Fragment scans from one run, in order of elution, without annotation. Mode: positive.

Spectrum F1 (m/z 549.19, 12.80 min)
     Mass        RA
 352.8166        41
 481.0793        41
 499.0626       194
 505.2280        54
 513.1976       114
 530.2733       238
 531.0674       999
 532.1443        88
 539.5693        59

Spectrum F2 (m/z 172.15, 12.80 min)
     Mass        RA
  72.9557        92
  87.9548        43
  88.9428       999
  89.9550       537
 112.0126        48
 112.9439        55
 116.0382        60
 125.9118        56
 129.9417       184
 130.9032        93
 144.1027        48
 154.0535       334
 154.8103        48

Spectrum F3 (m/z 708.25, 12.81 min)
     Mass        RA
 419.2040        46
 481.1422        58
 580.5816        45
 600.3801        42
 628.1167        41
 630.2533        66
 646.1210        47
 654.2485        59
 664.3618        70
 665.4950        57
 668.4146        67
 671.3879        60
 672.2709       269
 672.9291        60
 676.3572        47
 681.1151        51
 689.3347       243
 690.1732       999
 691.0173       195
 699.0650        98
 699.7307        46

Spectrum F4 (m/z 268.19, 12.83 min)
     Mass        RA
 205.1272       114
 208.0903        46
 223.0171       999
 250.0712       372
 250.9734       133

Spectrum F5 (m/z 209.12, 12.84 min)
     Mass        RA
 126.9898        55
 149.1246       166
 151.0291       151
 163.1407       128
 165.0247        62
 167.0883        68
 180.9307        59
 191.0144       999

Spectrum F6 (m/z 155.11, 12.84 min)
     Mass        RA
  72.9275       148
  96.9195        55
  98.8677       999
 108.9789       159
 112.9713        94
 113.8676       313
 126.9849       130
 137.0008       361
 137.9764        57

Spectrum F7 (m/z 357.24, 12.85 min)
     Mass        RA
 143.9634       599
 179.1076        43
 205.1174        60
 254.1795       165
 264.1041        66
 275.1924        59
 282.2704       179
 283.0971        44
 292.8916        42
 296.2618        42
 297.1952       743
 299.0778        47
 311.2127       106
 312.0167        85
 313.1341       105
 314.1521        79
 315.1721        42
 321.1083        76
 329.1659        50
 338.1670        85
 339.1015       999
 340.1652       205

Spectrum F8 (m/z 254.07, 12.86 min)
     Mass        RA
  87.9251       302
 101.9856       259
 115.0678        46
 116.1426        71
 129.9655       160
 147.9446       480
 158.1005       110
 162.0738       249
 163.0816        47
 164.0890        43
 170.1549       105
 179.9254       356
 192.9678        47
 194.0033        87
 195.1087        79
 196.0513        47
 197.1494        66
 198.1101        59
 206.8552        47
 208.1972        78
 209.0276       344
 210.1083        46
 211.1429        60
 212.1062        56
 217.0638        78
 218.0345        57
 222.0198        50
 225.2173        84
 235.0392       570
 236.0981       999
 237.1026       154
 238.9739        44

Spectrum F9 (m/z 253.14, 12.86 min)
     Mass        RA
 188.9990        44
 193.0708        97
 195.1182        73
 207.1268        97
 209.1521        48
 210.0502        41
 217.0510       163
 235.1094       999
 236.0022        77

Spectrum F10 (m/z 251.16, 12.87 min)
     Mass        RA
 130.1171        91
 175.0687        42
 187.0694        45
 189.0737        74
 191.1302       112
 205.1129       164
 207.1143        45
 209.1082        77
 215.0510       210
 223.0426        82
 232.9903       999
 233.9822        80

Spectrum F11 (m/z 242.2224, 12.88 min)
     Mass        RA
 139.9727       999
 141.0452       155
 154.0255       981
 210.1535       482
 224.0786       275
 224.9744        45

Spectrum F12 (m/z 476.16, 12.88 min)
     Mass        RA
 166.1437        51
 207.1964        56
 217.0515        53
 246.1173        53
 248.2284        56
 276.0359        51
 280.2708        69
 290.1476       101
 321.3873        44
 330.3025       403
 334.0285        41
 348.2614       999
 349.1840       368
 393.2064        58
 413.2497        62
 415.3402        70
 416.3407        59
 429.1205        73
 430.1861        99
 431.2177       224
 432.3009       115
 439.1892       187
 440.1029       117
 440.9416        99
 444.1969        46
 457.1578       611
 458.1994       980
 459.0872       219
 466.4750        57

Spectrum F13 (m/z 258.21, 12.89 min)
     Mass        RA
 123.0238        58
 148.0273        71
 168.0902        47
 182.1633        67
 190.0779        42
 195.0017       449
 198.0790        99
 201.9665        60
 212.0177       140
 213.0401       948
 214.1285       117
 216.0592       126
 217.0004        46
 222.2192        56
 226.0746        70
 230.2211       114
 231.0652        93
 240.0488       999
 241.0684       555

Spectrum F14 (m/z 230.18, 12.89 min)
     Mass        RA
 100.8511        77
 129.9509       102
 144.1505        46
 146.9714        48
 147.9491       105
 152.0208        77
 160.0495        71
 162.1205        82
 169.8837       136
 184.1234       184
 185.0530        66
 185.9769       125
 187.1562        47
 188.0425       149
 189.0901        42
 193.9955       114
 198.0238       101
 202.2002       172
 211.9723       999
 212.9155       909

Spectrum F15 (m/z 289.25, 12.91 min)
     Mass        RA
  97.9549       136
 116.0218       850
 130.0655       169
 214.1831       999
 229.1310        46
 271.0374       507
 272.0949        41

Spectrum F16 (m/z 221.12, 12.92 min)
     Mass        RA
 109.0048        53
 123.0441        77
 133.1114        53
 136.9895       105
 147.0059        57
 148.9953        86
 151.0820        52
 156.9797        81
 160.9459       139
 163.1217        76
 165.0329       143
 175.0067       208
 177.0090       155
 179.0985       287
 180.1283        50
 191.0742        58
 193.1866       168
 202.0663        62
 202.9989       999
 204.1152        77
 206.0555       161

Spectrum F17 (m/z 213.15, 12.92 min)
     Mass        RA
 152.8997        56
 166.9691       101
 169.1827        47
 171.1895        63
 177.0904       110
 185.0526       134
 195.0230       999
 196.1708        94

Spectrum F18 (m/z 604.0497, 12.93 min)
     Mass        RA
 225.9989       343
 259.1482        40
 303.0979        54
 344.9800        45
 397.1091        66
 441.0202       121
 458.2679       209
 459.1013       391
 476.0623       973
 480.1295        83
 506.0060        42
 524.1920        53
 541.1386        50
 544.1918        69
 549.0093        43
 550.0494        56
 557.3541        59
 558.0762        43
 559.0728       108
 560.2111       108
 567.3565        94
 568.1157        77
 585.1653       431
 586.0124       999
 587.0541       112
 594.4850        42

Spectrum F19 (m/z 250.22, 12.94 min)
     Mass        RA
 120.9430       188
 130.0861       999
 232.0273       123

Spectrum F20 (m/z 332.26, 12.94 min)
     Mass        RA
 138.1086        60
 150.0780        62
 152.1299       111
 166.0337       519
 194.1624        54
 204.2347        71
 270.1834        64
 272.2168        47
 286.2578        73
 287.2718        75
 288.2051       455
 289.0473        50
 296.1516        83
 314.1844       999
 315.1472       144

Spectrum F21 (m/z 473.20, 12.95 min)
     Mass        RA
 257.0409       107
 327.2114        49
 328.2673        44
 345.0914       829
 346.1907       169
 367.1549        76
 373.2863        69
 385.1724        87
 386.2721       114
 387.2159        42
 391.2937        45
 409.1482        54
 410.7688        47
 414.2125        46
 427.0995       116
 428.0308        98
 429.2263       179
 436.2123       100
 437.1675       188
 438.2403        96
 441.1415        49
 445.2933        70
 454.2118       395
 455.0789       999
 456.1284       291
 463.9468        75
 464.8251        42

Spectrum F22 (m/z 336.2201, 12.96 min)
     Mass        RA
 116.9905        42
 118.9457       156
 160.9089        49
 190.0713       120
 234.2085       161
 250.1173        99
 276.1471       290
 290.1793        71
 291.1831        48
 294.1462       999
 300.3383        75
 318.1490       626
 319.0110       245

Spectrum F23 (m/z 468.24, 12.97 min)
     Mass        RA
 340.1738        95
 406.3070        57
 422.1583        55
 423.1247        90
 424.2227        85
 431.2006        45
 432.0614       114
 433.1391       205
 449.2714       202
 450.2382       762
 451.0687       999

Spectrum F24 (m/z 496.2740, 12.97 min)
     Mass        RA
 217.1080       241
 234.9434        64
 323.1259       127
 345.1872        46
 369.2184        42
 389.1287        82
 433.1556       999
 448.1455        58
 450.2145        94
 451.1267       271
 452.1444        93
 453.2639        62
 460.4097       105
 461.0691       148
 477.2466        42
 478.1400       734
 479.0448       260
 487.2545        68

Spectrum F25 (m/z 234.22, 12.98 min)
     Mass        RA
 108.9433       999
 126.0062       358
 178.0207       289
 191.9921        40
 216.0360       159
 217.0412        41

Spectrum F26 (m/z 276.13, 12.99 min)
     Mass        RA
 216.1326        85
 230.1368        88
 232.2412        72
 234.1247       188
 240.0723        43
 248.1204        56
 258.0403       999
 259.0497       123

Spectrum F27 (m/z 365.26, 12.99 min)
     Mass        RA
 227.0853        49
 257.1635        42
 260.1064        98
 261.1074        60
 319.0967        42
 329.0518        63
 347.1773       999
 348.2219       109

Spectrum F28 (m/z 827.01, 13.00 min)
     Mass        RA
 294.2433        43
 420.2827        62
 438.2493        47
 469.1552        44
 501.5217        51
 538.0205        95
 606.1390        54
 630.3113        57
 644.1392        63
 649.2150        41
 680.2510        64
 698.1632        57
 698.8986        44
 726.4288        42
 747.1975        87
 759.5587        76
 764.3773        50
 765.8406        55
 780.1271        53
 782.2521       124
 783.0368       270
 790.2943       222
 791.0013       309
 796.4146        65
 805.0211        87
 808.2199       999
 809.1972       734
 809.8929        61

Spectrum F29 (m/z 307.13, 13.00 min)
     Mass        RA
 170.1231        54
 175.1401        50
 180.0790        46
 183.0905        80
 185.0331       314
 197.0735        44
 207.0043        43
 229.1020        52
 247.1358        59
 261.0231       139
 261.9776        67
 263.0529       111
 264.1071        56
 271.1901       172
 277.0359       230
 288.2425       351
 289.1180       999
 290.0052        57

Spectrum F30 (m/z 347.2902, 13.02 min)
     Mass        RA
 156.0781       118
 174.1473       886
 175.0942       120
 214.1032       999
 215.1446       189

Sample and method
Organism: Spheciospongia vesparium
Mass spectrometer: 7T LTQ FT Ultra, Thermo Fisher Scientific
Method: reverse phase LC, positive ESI, FT-ICR
Treatment: exhalent seawater
Setting: near-shore hard bottom reef
Material: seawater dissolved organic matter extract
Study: MetaboLights MTBLS281 - GNPS Sponge exhalent seawater contains a unique chemical profile of dissolved organic matter
MassIVE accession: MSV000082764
